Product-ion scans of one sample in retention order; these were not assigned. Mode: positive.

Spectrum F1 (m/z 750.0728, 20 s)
strong (>30%): 129.0523
medium (5-30%): 130.0571 602.0250 622.0262 644.0072 705.9889

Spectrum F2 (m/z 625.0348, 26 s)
strong (>30%): 622.0283
medium (5-30%): 540.0052 623.0302
weak (<5%): 393.9702 455.9876 475.9939 477.9886 558.0178

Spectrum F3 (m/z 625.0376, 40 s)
strong (>30%): 622.0288
medium (5-30%): 540.0060 623.0311
weak (<5%): 393.9707 475.9951 477.9899 558.0156

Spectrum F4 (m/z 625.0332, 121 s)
strong (>30%): 622.0286
medium (5-30%): 540.0061 623.0319
weak (<5%): 393.9713 455.9875 475.9933 477.9887 558.0178

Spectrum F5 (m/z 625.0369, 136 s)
strong (>30%): 622.0289
medium (5-30%): 540.0059 623.0311
weak (<5%): 393.9706 455.9877 475.9928 477.9908 558.0176

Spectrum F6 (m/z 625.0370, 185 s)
strong (>30%): 622.0294
medium (5-30%): 540.0061 623.0316
weak (<5%): 393.9704 455.9845 475.9923 477.9885 558.0175

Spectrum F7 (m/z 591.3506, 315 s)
strong (>30%): 278.1914
medium (5-30%): 233.1336 279.1939
weak (<5%): 105.0729

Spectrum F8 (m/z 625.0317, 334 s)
strong (>30%): 622.0287
medium (5-30%): 540.0062 623.0319
weak (<5%): 393.9713 475.9940 477.9886 558.0180

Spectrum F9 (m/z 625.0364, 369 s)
strong (>30%): 622.0288
medium (5-30%): 540.0059 623.0321
weak (<5%): 393.9727 455.9872 477.9903 558.0161

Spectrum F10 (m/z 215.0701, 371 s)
strong (>30%): 184.1122 212.1069
medium (5-30%): 84.9958 128.0633 156.0807 185.1158 213.1097
weak (<5%): 103.0059 157.0852 168.0782 180.0805 181.0453 182.0965 183.1046

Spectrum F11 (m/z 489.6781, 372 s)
strong (>30%): 268.0970 314.0860 328.1017 333.1125 342.1174
medium (5-30%): 269.0995 305.0812 319.0970 329.1045 334.1100 343.1205 370.0966 388.1070 489.6774

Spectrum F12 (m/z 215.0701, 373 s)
strong (>30%): 162.0916 184.1115 185.1163 212.1092
medium (5-30%): 74.9309 84.9601 98.9864 154.0629 190.1206 213.1084

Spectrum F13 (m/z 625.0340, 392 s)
strong (>30%): 622.0286
medium (5-30%): 540.0057 623.0313
weak (<5%): 393.9688 475.9916 477.9888 558.0156

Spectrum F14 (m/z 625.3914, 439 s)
strong (>30%): 622.0287
medium (5-30%): 540.0054 623.0313
weak (<5%): 331.9560 393.9712 415.9706 455.9881 475.9962 477.9900 541.0090 558.0146

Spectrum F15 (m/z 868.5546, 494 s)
strong (>30%): 605.5466 606.5580 751.5228 810.5988 811.6038
medium (5-30%): 146.9819 149.1311 607.5505 627.5315 628.5308 752.5380 812.6052 813.6145 868.5507

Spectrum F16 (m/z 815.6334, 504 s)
strong (>30%): 184.0732
medium (5-30%): 146.9816 185.0792 811.6051 812.6047 815.6339
weak (<5%): 86.0975 504.3406 606.5480 628.5336 629.5355 631.5657 632.5627 752.5233

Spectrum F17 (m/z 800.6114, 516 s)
strong (>30%): 184.0732
medium (5-30%): 146.9821 185.0755 195.0028 603.5234 627.5444 659.5972 660.5942 751.5304
weak (<5%): 86.0961 619.5695 628.5294 789.6183 795.6400

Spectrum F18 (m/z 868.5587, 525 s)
strong (>30%): 146.9827 605.5494 606.5564 627.5309 751.5294 810.5991 811.6017
medium (5-30%): 86.0962 265.2531 607.5499 628.5411 752.5283 812.6091 868.5556

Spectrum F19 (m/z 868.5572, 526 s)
strong (>30%): 146.9808 605.5502 751.5291 810.5976 811.6026
medium (5-30%): 86.0962 184.0710 606.5571 607.5602 627.5321 628.5351 752.5283 812.6034 868.5529

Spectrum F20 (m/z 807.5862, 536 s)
strong (>30%): 146.9817 184.0733 605.5502 627.5317 751.5253
medium (5-30%): 86.0972 467.2556 606.5501 628.5323 752.5262
weak (<5%): 267.2686 607.5710 669.6190 753.5363

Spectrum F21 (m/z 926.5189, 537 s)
strong (>30%): 751.5249 810.5997 811.6053
medium (5-30%): 146.9825 324.9971 605.5524 627.5354 628.5348 752.5354 812.5984
weak (<5%): 86.0966 606.5628 782.5706

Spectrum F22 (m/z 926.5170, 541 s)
strong (>30%): 751.5239 810.5990 811.6044
medium (5-30%): 86.0965 146.9815 184.0732 504.3555 605.5519 606.5568 627.5344 628.5386 752.5254 812.6059 813.6218

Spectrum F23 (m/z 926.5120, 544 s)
strong (>30%): 751.5283 810.6001 811.6005
medium (5-30%): 86.0950 146.9806 504.3467 605.5493 606.5527 627.5316 628.5334 752.5244 812.6001
weak (<5%): 184.0766 324.9944

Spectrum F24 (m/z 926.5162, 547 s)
strong (>30%): 810.6000 811.6014
medium (5-30%): 86.0959 146.9819 325.0026 605.5490 627.5317 628.5430 751.5219 752.5291 783.6383 795.6512 812.6029
weak (<5%): 506.3547

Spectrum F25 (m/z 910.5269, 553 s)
strong (>30%): 283.0188 305.9799 910.5217
medium (5-30%): 104.1055 146.9809 184.0743 284.0180 286.9900 303.9827 306.9844 605.5524 627.5317 629.5611 810.6048

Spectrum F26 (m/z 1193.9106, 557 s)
strong (>30%): 184.0733 810.5955 811.6011
medium (5-30%): 146.9837 185.0782 627.5411 628.5281 751.5216 752.5418 784.6338 788.6178 789.6205 795.6348 812.6054

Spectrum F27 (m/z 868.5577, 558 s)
strong (>30%): 146.9815 605.5507 751.5245 810.6012 811.6035
medium (5-30%): 86.0964 184.0748 606.5534 607.5588 627.5253 628.5365 752.5280 812.6074 868.5574

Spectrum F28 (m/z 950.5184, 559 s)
strong (>30%): 146.9833 810.6041 811.6007
medium (5-30%): 184.0711 325.0058 340.3479 504.3418 627.5291 628.5303 751.5244 752.5325 753.5216 812.6040 950.5158

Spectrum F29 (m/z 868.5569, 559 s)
strong (>30%): 146.9818 605.5507 606.5535 751.5261 810.5975 811.5952
medium (5-30%): 86.0977 184.0743 607.5576 627.5284 628.5294 752.5266 812.6058 868.5601

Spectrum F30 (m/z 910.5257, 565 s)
strong (>30%): 305.9802 910.5200
medium (5-30%): 283.0203 286.9912 303.9830 306.9831 307.9799
weak (<5%): 606.5543 736.5760 752.5277 795.6373 810.5987 811.6115 908.5314

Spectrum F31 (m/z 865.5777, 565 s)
strong (>30%): 184.0732 605.5510 606.5507 751.5233 810.5987
medium (5-30%): 109.1006 146.9812 265.2554 603.5357 604.5497 607.5555 627.5328 752.5253 811.5991

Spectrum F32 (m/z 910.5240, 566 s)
strong (>30%): 305.9807 910.5251
medium (5-30%): 104.1085 283.0177 306.9813
weak (<5%): 146.9830 289.9818 303.9866 307.9780 605.5526 627.5279 630.2765 795.6371 908.5095

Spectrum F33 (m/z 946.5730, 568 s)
strong (>30%): 146.9815 810.5975 811.6014
medium (5-30%): 184.0713 506.3568 605.5427 627.5311 628.5339 751.5255 752.5297 808.5990 812.6005

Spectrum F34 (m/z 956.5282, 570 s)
strong (>30%): 184.0728 788.6134
medium (5-30%): 146.9829 185.0736 305.9804 751.5267 752.5289 789.6185 790.6176 810.6077 811.6003 812.6002 836.6219 911.5175

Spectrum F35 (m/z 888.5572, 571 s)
strong (>30%): 283.0190 627.5300 631.5682
medium (5-30%): 95.0850 184.0717 283.9973 284.0226 341.3051 605.5506 606.5640 628.5393 629.5466 632.5664 888.5695

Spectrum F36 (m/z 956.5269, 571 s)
strong (>30%): 184.0734
medium (5-30%): 305.9780 504.3411 751.5404 788.6225 789.6350 810.6019 811.5980 812.5928
weak (<5%): 146.9817 627.5235 753.5403 790.6221 911.5466

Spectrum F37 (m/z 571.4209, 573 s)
strong (>30%): 571.4164
medium (5-30%): 283.2599 311.2987 327.1363 568.5617 569.5746
weak (<5%): 312.3319

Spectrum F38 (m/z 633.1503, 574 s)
strong (>30%): 633.1488
medium (5-30%): 223.0634 355.0673 356.0706 357.0681
weak (<5%): 224.0639 225.0443 225.0608 281.0544 285.0084 299.0643 301.0606 358.0694 361.0263

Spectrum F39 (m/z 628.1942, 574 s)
strong (>30%): 223.0637 299.0630 355.0702 356.0688
medium (5-30%): 224.0639 225.0451 266.9998 281.0506 285.0097 286.0102 341.0176 357.0656 359.0283 371.1022

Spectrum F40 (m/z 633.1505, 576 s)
strong (>30%): 633.1489
medium (5-30%): 301.0610 356.0709 357.0731

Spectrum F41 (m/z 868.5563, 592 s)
strong (>30%): 184.0736 605.5482 606.5584 751.5240 810.5997 811.5984
medium (5-30%): 146.9819 283.9985 607.5638 627.5258 628.5315 752.5299 812.6004 868.5612

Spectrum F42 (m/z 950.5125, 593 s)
strong (>30%): 184.0737 810.5961 811.5981
medium (5-30%): 146.9821 305.9787 605.5537 627.5386 628.5300 751.5257 752.5286 782.5629 788.6155 812.6007 910.5383

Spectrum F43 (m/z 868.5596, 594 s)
strong (>30%): 184.0738 605.5524 606.5540 751.5225 810.5986 811.5947
medium (5-30%): 146.9806 267.2728 283.9992 607.5541 627.5358 752.5224 812.6047 868.5516

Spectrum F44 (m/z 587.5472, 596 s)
strong (>30%): 587.5472
medium (5-30%): 558.0134

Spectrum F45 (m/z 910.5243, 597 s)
strong (>30%): 305.9803 910.5239
medium (5-30%): 283.0201 303.9866 306.9819 307.9857
weak (<5%): 104.1069 286.9901 289.9844 605.5447 606.5527 795.6310 810.5967 908.5226

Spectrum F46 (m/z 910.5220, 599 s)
strong (>30%): 305.9808 910.5248
medium (5-30%): 283.0193 303.9835 306.9827
weak (<5%): 104.1083 286.9938 307.9818 605.5480 908.5285

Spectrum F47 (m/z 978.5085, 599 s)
strong (>30%): 810.5978 811.5980
medium (5-30%): 146.9820 184.0735 304.2640 305.9787 306.2809 405.9109 575.5037 606.5598 627.5372 751.5232 752.5278 812.6068

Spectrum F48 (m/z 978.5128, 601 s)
strong (>30%): 810.5995 811.6013
medium (5-30%): 146.9823 184.0738 306.2800 575.5058 627.5337 628.5387 751.5292 752.5278 812.6107 836.6020 836.6419 837.6168

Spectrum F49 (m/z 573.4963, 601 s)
strong (>30%): 573.4988
medium (5-30%): 571.4130

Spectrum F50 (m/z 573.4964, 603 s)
strong (>30%): 573.4977
medium (5-30%): 571.4131
weak (<5%): 80.9470

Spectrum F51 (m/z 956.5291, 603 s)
strong (>30%): 184.0738
medium (5-30%): 305.9785 788.6201 789.6208 810.5974 811.6066 910.5370 911.5267
weak (<5%): 185.0760 186.0762 306.9810 751.5197 790.6303 812.6014

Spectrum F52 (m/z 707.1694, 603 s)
strong (>30%): 707.1698
medium (5-30%): 184.0726 355.0697 356.0724 357.0672
weak (<5%): 223.0615 225.0488 267.0036 287.0089 299.0638 343.0154 360.0273 373.0995 431.0811

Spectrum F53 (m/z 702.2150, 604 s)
strong (>30%): 223.0642 355.0705 359.0285
medium (5-30%): 184.0732 225.0433 266.9995 281.0522 285.0101 299.0634 341.0193 356.0699 357.0683 371.1013 429.0870

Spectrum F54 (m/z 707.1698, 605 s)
strong (>30%): 707.1677
medium (5-30%): 184.0744 223.0621 225.0615 299.0635 301.0580 355.0684 356.0674 357.0637 359.0324
weak (<5%): 281.0527 285.0117 300.0629 373.0986

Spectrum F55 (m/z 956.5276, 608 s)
strong (>30%): 184.0734 788.6166
medium (5-30%): 185.0790 305.9809 751.5251 789.6125 790.6189 810.5956 811.6053 910.5221
weak (<5%): 284.8125 627.5341 812.6030 836.6161

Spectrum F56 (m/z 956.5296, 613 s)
strong (>30%): 184.0733 788.6157
medium (5-30%): 305.9796 789.6248 790.6263 810.5986 811.6141 812.6201 910.5167 911.5251
weak (<5%): 146.9864 185.0751 605.5470 627.5262

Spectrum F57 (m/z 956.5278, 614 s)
strong (>30%): 184.0734 788.6165
medium (5-30%): 185.0777 305.9842 751.5224 789.6208 790.6220 810.5992 811.6069 910.5253 911.5370
weak (<5%): 146.9826 504.3511 912.5345

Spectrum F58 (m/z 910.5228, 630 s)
strong (>30%): 305.9804 910.5217
medium (5-30%): 104.1085 283.0189 306.9821 605.5547
weak (<5%): 303.9796 307.9865 907.7808 908.5245

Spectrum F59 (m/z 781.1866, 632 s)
strong (>30%): 781.1866
medium (5-30%): 184.0721 223.0638 281.0527 285.0096 299.0602 355.0691 356.0714 357.0676 360.0308 361.0243 371.1027 372.0988 431.0888

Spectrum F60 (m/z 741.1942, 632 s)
strong (>30%): 149.0450 281.0511 299.0615 341.0164 359.0289 415.0356
medium (5-30%): 147.0649 167.0553 221.0851 225.0430 239.0959 300.0622 301.0616 355.0700

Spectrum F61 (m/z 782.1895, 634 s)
strong (>30%): 184.0735
medium (5-30%): 146.9797 782.1887
weak (<5%): 124.9997 355.0711 356.0695 357.0643 358.0720 371.1025 723.4915 724.4910

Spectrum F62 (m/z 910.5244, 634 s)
strong (>30%): 305.9803 910.5254
medium (5-30%): 283.0197 306.9817 307.9836 908.5214
weak (<5%): 104.1053 303.9883 605.5472

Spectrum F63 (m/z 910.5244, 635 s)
strong (>30%): 305.9814 910.5278
medium (5-30%): 283.0184 306.9827
weak (<5%): 184.0771 303.9803 307.9824 605.5488 908.5146

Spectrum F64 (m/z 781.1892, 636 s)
strong (>30%): 184.0730 781.1865
medium (5-30%): 146.9820 223.0676 355.0696 356.0688 359.0392 597.4864 599.4985 723.4980
weak (<5%): 86.0957 124.9998 342.7708 430.0888

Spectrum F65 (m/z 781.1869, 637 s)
strong (>30%): 184.0734 781.1862
medium (5-30%): 86.0979 146.9823 185.0782 225.0563 355.0701 356.0734 372.1002 431.0815 599.4990 643.6110 723.4966 724.5063

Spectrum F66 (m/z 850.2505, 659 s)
strong (>30%): 355.0705 356.0709 371.1014
medium (5-30%): 223.0631 281.0512 285.0096 297.0839 299.0616 341.0172 357.0686 359.0295 360.0278 372.1035 429.0888

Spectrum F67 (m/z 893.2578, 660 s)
strong (>30%): 355.0697
medium (5-30%): 223.0636 281.0484 285.0077 299.0628 341.0182 356.0709 357.0672 359.0253 371.0999 372.1017 429.0905 430.0899 445.1178

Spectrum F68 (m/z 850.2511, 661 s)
strong (>30%): 355.0696 356.0703 371.1009
medium (5-30%): 223.0644 281.0516 285.0103 297.0845 299.0629 341.0181 357.0697 359.0281 372.1025 429.0888 430.0865

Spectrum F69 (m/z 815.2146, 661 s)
strong (>30%): 184.0734 299.0619 355.0711
medium (5-30%): 147.0625 149.0425 221.0833 239.0957 281.0477 285.0100 300.0649 356.0689 357.0661 359.0298 415.0386

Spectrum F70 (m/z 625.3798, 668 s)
strong (>30%): 622.0289
medium (5-30%): 540.0062 623.0317
weak (<5%): 393.9720 415.9745 455.9872 475.9958 477.9898 541.0095 558.0168

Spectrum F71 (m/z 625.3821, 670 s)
strong (>30%): 622.0293
medium (5-30%): 477.9906 540.0061 623.0320
weak (<5%): 393.9712 413.9781 415.9732 455.9891 475.9948 541.0111 558.0164

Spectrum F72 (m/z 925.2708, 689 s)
strong (>30%): 355.0702 371.1004 429.0905
medium (5-30%): 223.0636 281.0517 299.0639 341.0202 356.0712 357.0693 359.0286 360.0291 372.1033 430.0927 445.1216

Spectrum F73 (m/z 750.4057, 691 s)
strong (>30%): 709.3807 710.3826 711.3800
medium (5-30%): 712.3860
weak (<5%): 694.3676 713.3885

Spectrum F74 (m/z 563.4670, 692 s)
strong (>30%): 209.1172 237.1128
medium (5-30%): 153.0538 181.0506 191.1059 210.1225 238.1163 282.2770 310.3106 561.3973
weak (<5%): 111.0469 163.0394 265.1769 293.1744

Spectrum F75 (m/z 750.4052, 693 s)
strong (>30%): 709.3800 710.3835 711.3808
medium (5-30%): 712.3846
weak (<5%): 693.3422 713.3874

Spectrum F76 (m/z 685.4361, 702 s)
strong (>30%): 685.4318
medium (5-30%): 117.9591 683.4028
weak (<5%): 237.1121 683.4390

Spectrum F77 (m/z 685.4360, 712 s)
strong (>30%): 685.4360

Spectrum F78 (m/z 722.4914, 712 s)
strong (>30%): 685.4364
medium (5-30%): 495.2672 551.3292 552.3337 607.3910 608.3950 663.4544 686.4387
weak (<5%): 439.2043 496.2696 664.4545

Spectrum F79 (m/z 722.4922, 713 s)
strong (>30%): 685.4363
medium (5-30%): 495.2654 551.3287 607.3898 663.4543 686.4390
weak (<5%): 439.2060 496.2682 552.3332 608.3925 664.4557 687.4401

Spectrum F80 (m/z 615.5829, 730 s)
strong (>30%): 615.5810
medium (5-30%): 123.0404

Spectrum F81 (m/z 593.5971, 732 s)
strong (>30%): 310.3106
medium (5-30%): 309.3300 311.3140 321.1333 327.3415 338.3449 590.4226 593.5978

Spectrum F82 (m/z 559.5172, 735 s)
strong (>30%): 559.5162
weak (<5%): 557.3941

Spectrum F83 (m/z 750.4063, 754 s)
strong (>30%): 709.3840 710.3810 711.3856
medium (5-30%): 209.0773 709.3179 712.3822

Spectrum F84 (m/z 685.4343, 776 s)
strong (>30%): 685.4326
medium (5-30%): 123.0403
weak (<5%): 297.1309

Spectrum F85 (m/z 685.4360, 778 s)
strong (>30%): 685.4361
medium (5-30%): 683.6257

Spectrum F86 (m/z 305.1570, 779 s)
strong (>30%): 305.1566
medium (5-30%): 80.9480 303.1424
weak (<5%): 219.1314

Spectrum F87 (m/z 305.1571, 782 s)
strong (>30%): 305.1574
medium (5-30%): 80.9479 303.1452
weak (<5%): 167.9956

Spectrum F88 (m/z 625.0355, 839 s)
strong (>30%): 622.0286
medium (5-30%): 540.0059 623.0320
weak (<5%): 393.9702 475.9925 477.9885 558.0172

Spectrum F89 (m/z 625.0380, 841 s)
strong (>30%): 622.0286
medium (5-30%): 540.0059 623.0313
weak (<5%): 393.9702 475.9928 477.9891 558.0170

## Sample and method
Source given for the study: food metagenome
Acquired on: maXis
Preparation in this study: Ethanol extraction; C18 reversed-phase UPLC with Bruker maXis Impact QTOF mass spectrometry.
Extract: ethanol
Material: food
Method: C18 RP-UPLC, Bruker maXis Impact QTOF
Data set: ONR - Human Diet - QTOF
